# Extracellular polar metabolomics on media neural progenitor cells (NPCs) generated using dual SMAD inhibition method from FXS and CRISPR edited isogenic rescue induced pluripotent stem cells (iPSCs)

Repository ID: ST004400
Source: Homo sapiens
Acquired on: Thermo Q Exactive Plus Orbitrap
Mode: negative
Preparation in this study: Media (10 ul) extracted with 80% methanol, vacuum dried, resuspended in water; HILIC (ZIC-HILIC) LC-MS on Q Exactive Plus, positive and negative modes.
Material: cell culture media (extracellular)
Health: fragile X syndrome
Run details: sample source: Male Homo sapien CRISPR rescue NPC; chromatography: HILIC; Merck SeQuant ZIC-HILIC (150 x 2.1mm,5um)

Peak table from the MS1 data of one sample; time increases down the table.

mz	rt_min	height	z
96.044	13.82	6.0e4	-
372.866	13.85	7.1e4	-
95.012	13.87	8.2e4	-
94.003	13.91	2.1e5	-
176.046	13.91	1.5e5	-
151.061	13.91	1.2e5	-
132.019	13.91	1.0e5	-
76.003	13.91	1.0e5	-
162.030	13.91	9.6e4	-
104.024	13.91	9.5e4	-
84.019	13.91	8.4e4	-
79.029	13.91	8.0e4	-
167.057	13.91	7.7e4	-
176.082	13.91	7.2e4	-
141.030	13.91	6.8e4	-
94.040	13.91	6.7e4	-
122.071	13.91	6.2e4	-
219.088	13.91	5.7e4	-
94.988	13.91	5.6e4	-
312.899	13.94	1.6e5	-
94.950	13.94	7.1e4	-
172.965	13.99	1.3e5	-
133.051	14.01	5.6e5	-
90.008	14.01	5.5e5	-
116.024	14.01	2.4e5	-
158.046	14.01	1.8e5	-
147.030	14.01	1.5e5	-
158.035	14.01	1.5e5	-
156.056	14.01	1.3e5	-
212.094	14.01	1.0e5	-
155.035	14.01	1.0e5	-
213.078	14.01	1.0e5	-
203.093	14.01	1.0e5	-
185.046	14.01	9.9e4	-
142.040	14.01	9.4e4	-
218.068	14.01	8.8e4	-
118.004	14.01	7.9e4	-
189.041	14.01	7.8e4	-
190.062	14.01	7.6e4	-
212.057	14.01	7.6e4	-
176.082	14.01	6.8e4	-
149.054	14.01	6.6e4	-
188.093	14.01	5.7e4	-
215.093	14.01	5.7e4	-
89.013	14.03	1.5e5	-
177.041	14.03	1.2e5	-
172.051	14.03	1.1e5	-
211.073	14.03	1.1e5	-
203.057	14.03	1.1e5	-
217.073	14.03	1.1e5	-
158.071	14.03	1.0e5	-
227.105	14.03	5.9e4	-
132.037	14.03	5.6e4	-
162.959	14.06	8.2e4	-
94.976	14.13	1.8e5	-
169.051	14.13	1.0e5	-
95.012	14.13	8.8e4	-
170.046	14.13	7.3e4	-
104.024	14.13	6.5e4	-
153.066	14.13	5.9e4	-
182.046	14.13	5.8e4	-
117.045	14.13	5.7e4	-
133.051	14.15	5.2e5	-
199.073	14.15	9.9e4	-
137.046	14.15	8.8e4	-
84.019	14.15	6.5e4	-
91.039	14.15	6.1e4	-
94.040	14.15	5.9e4	-
172.950	14.18	1.3e5	-
98.035	14.18	9.3e4	-
123.030	14.18	6.6e4	-
115.014	14.18	6.5e4	-
115.050	14.18	6.0e4	-
79.029	14.18	5.8e4	-
94.976	14.23	1.5e5	-
133.050	14.25	3.3e5	-
184.937	14.28	6.5e4	-
129.031	14.30	3.0e5	-
172.964	14.30	1.2e5	-
118.021	14.30	7.7e4	-
173.961	14.30	5.9e4	-
288.909	14.30	1.6e5	-
91.029	14.35	6.9e5	-
133.051	14.35	3.9e5	-
172.950	14.35	1.3e5	-
114.027	14.35	6.0e4	-
94.976	14.40	1.7e5	-
91.039	14.40	5.8e4	-
133.051	14.47	3.9e5	-
212.937	14.47	5.9e4	-
364.890	14.49	8.5e4	-
107.037	14.49	7.7e4	-
140.045	14.52	1.5e5	-
76.003	14.52	1.3e5	-
98.035	14.52	9.6e4	-
84.019	14.52	8.9e4	-
79.029	14.52	8.6e4	-
199.073	14.52	7.9e4	-
190.062	14.52	7.2e4	-
215.093	14.52	6.5e4	-
218.068	14.52	6.5e4	-
133.051	14.56	3.3e5	-
172.950	14.56	1.3e5	-
219.088	14.56	6.2e4	-
94.976	14.59	1.5e5	-
106.980	14.59	6.5e4	-
172.964	14.61	1.2e5	-
133.051	14.64	3.5e5	-
153.066	14.64	6.0e4	-
188.093	14.64	5.8e4	-
172.949	14.66	1.3e5	-
135.011	14.66	6.6e4	-
220.084	14.66	6.0e4	-
74.989	14.66	5.9e4	-
109.941	14.73	6.0e4	-
193.090	14.76	6.1e4	-
152.970	14.76	5.6e4	-
172.949	14.78	1.3e5	-
209.934	14.81	7.1e4	-
287.912	14.81	6.4e4	-
94.040	14.88	5.9e4	-
133.051	14.90	4.3e5	-
95.012	14.90	8.2e4	-
172.051	14.90	6.4e4	-
169.051	14.90	5.7e4	-
115.014	14.90	5.7e4	-
156.056	14.93	1.0e5	-
94.987	14.93	6.2e4	-
176.082	14.93	5.6e4	-
94.976	14.95	1.6e5	-
172.950	14.95	1.3e5	-
193.090	14.95	5.8e4	-
172.951	14.98	1.2e5	-
228.915	14.98	5.9e4	-
94.976	15.00	1.6e5	-
188.093	15.02	5.9e4	-
133.051	15.05	5.5e5	-
104.024	15.05	1.1e5	-
84.019	15.05	1.1e5	-
79.029	15.05	1.0e5	-
97.003	15.05	9.2e4	-
126.030	15.05	9.2e4	-
94.040	15.05	8.8e4	-
199.073	15.05	8.4e4	-
118.004	15.05	8.3e4	-
158.071	15.05	8.1e4	-
218.068	15.05	7.7e4	-
215.093	15.05	7.7e4	-
207.088	15.05	7.4e4	-
141.030	15.05	7.1e4	-
182.046	15.05	6.8e4	-
149.054	15.05	6.8e4	-
167.045	15.05	6.5e4	-
182.056	15.05	6.4e4	-
189.041	15.07	8.6e4	-
123.030	15.07	6.8e4	-
190.062	15.07	6.5e4	-
117.045	15.07	6.2e4	-
180.077	15.07	6.2e4	-
155.036	15.07	6.0e4	-
105.935	15.12	6.9e4	-
133.051	15.17	5.6e5	-
94.976	15.17	1.4e5	-
165.077	15.17	1.1e5	-
142.040	15.17	9.6e4	-
180.077	15.17	9.2e4	-
213.078	15.17	8.1e4	-
155.036	15.17	7.9e4	-
122.071	15.17	7.0e4	-
220.084	15.17	6.7e4	-
127.014	15.17	6.5e4	-
144.019	15.17	6.3e4	-
187.073	15.17	5.8e4	-
219.088	15.17	5.7e4	-
172.950	15.22	9.8e4	-
79.029	15.24	7.0e4	-
192.077	15.24	6.1e4	-
162.041	15.24	6.0e4	-
74.992	15.26	2.0e5	-
172.964	15.26	9.6e4	-
152.001	15.26	7.6e4	-
193.090	15.26	5.8e4	-
172.949	15.31	1.1e5	-
94.040	15.31	6.8e4	-
188.093	15.31	5.7e4	-
78.973	15.31	5.6e4	-
94.976	15.34	1.6e5	-
76.003	15.34	7.8e4	-
137.071	15.36	5.9e4	-
133.051	15.39	5.8e5	-
211.073	15.39	9.8e4	-
170.046	15.39	7.3e4	-
189.041	15.39	7.2e4	-
223.074	15.39	6.9e4	-
155.035	15.39	6.7e4	-
219.088	15.39	6.6e4	-
132.038	15.39	6.4e4	-
192.077	15.39	5.6e4	-
138.055	15.41	6.9e4	-
72.008	15.48	5.9e4	-
94.976	15.53	1.4e5	-
152.001	15.53	6.5e4	-
196.909	15.53	6.4e4	-
175.954	15.55	6.5e4	-
133.051	15.65	4.7e5	-
172.964	15.65	9.1e4	-
211.073	15.65	8.5e4	-
213.078	15.65	7.9e4	-
176.082	15.65	6.1e4	-
215.093	15.67	5.8e4	-
126.019	15.70	7.8e4	-
209.934	15.70	6.7e4	-
134.959	15.75	5.8e4	-
94.950	15.75	5.8e4	-
227.068	15.77	6.0e4	-
125.899	15.77	5.6e4	-
74.992	15.80	1.9e5	-
180.077	15.80	8.4e4	-
112.003	15.80	6.4e4	-
109.941	15.80	6.1e4	-
118.050	15.80	6.1e4	-
467.869	15.80	6.4e4	-
108.019	15.82	5.9e5	-
133.051	15.82	5.5e5	-
138.066	15.82	2.5e5	-
94.003	15.82	2.4e5	-
138.030	15.82	2.0e5	-
140.045	15.82	1.9e5	-
205.073	15.82	1.7e5	-
76.003	15.82	1.7e5	-
135.019	15.82	1.5e5	-
147.030	15.82	1.5e5	-
98.035	15.82	1.4e5	-
146.054	15.82	1.3e5	-
84.019	15.82	1.1e5	-
100.003	15.82	1.1e5	-
172.950	15.82	1.0e5	-
123.030	15.82	1.0e5	-
172.051	15.82	1.0e5	-
115.014	15.82	1.0e5	-
137.046	15.82	9.9e4	-
97.003	15.82	9.7e4	-
142.040	15.82	9.4e4	-
104.024	15.82	9.2e4	-
79.029	15.82	8.9e4	-
141.029	15.82	8.8e4	-
136.014	15.82	8.6e4	-
149.054	15.82	8.3e4	-
176.082	15.82	8.1e4	-
141.066	15.82	7.9e4	-
123.038	15.82	7.8e4	-
192.077	15.82	7.8e4	-
182.056	15.82	7.7e4	-
126.030	15.82	7.6e4	-
218.068	15.82	7.6e4	-
168.041	15.82	7.6e4	-
115.029	15.82	7.2e4	-
219.088	15.82	6.9e4	-
117.045	15.82	6.8e4	-
180.041	15.82	6.7e4	-
139.014	15.82	6.5e4	-
174.041	15.82	6.5e4	-
137.071	15.82	6.4e4	-
163.050	15.82	6.2e4	-
127.014	15.82	6.2e4	-
96.044	15.82	6.1e4	-
94.040	15.84	7.4e4	-
115.050	15.84	7.1e4	-
162.041	15.84	6.0e4	-
133.050	15.89	5.0e5	-
212.057	15.89	6.9e4	-
125.899	15.89	6.4e4	-
182.046	15.89	6.0e4	-
152.001	15.92	9.7e4	-
562.858	15.94	3.1e5	1
466.870	15.94	2.3e5	-
94.976	15.94	1.5e5	-
172.950	15.94	1.2e5	-
107.933	15.94	7.4e4	-
94.950	15.96	5.6e4	-
544.847	15.97	1.4e5	-
622.825	15.99	5.9e4	-
485.880	16.01	3.0e5	-
409.898	16.02	7.5e4	1
640.836	16.06	8.9e4	-
133.051	16.08	4.0e5	-
486.877	16.08	2.2e5	1
129.031	16.08	1.9e5	-
94.003	16.08	1.8e5	-
107.037	16.08	7.1e4	-
133.051	16.21	3.9e5	-
79.029	16.21	7.7e4	-
172.949	16.23	9.2e4	-
170.046	16.23	6.2e4	-
123.030	16.23	6.1e4	-
126.030	16.25	6.2e4	-
133.051	16.37	3.9e5	-
118.004	16.40	5.9e4	-
182.056	16.40	5.8e4	-
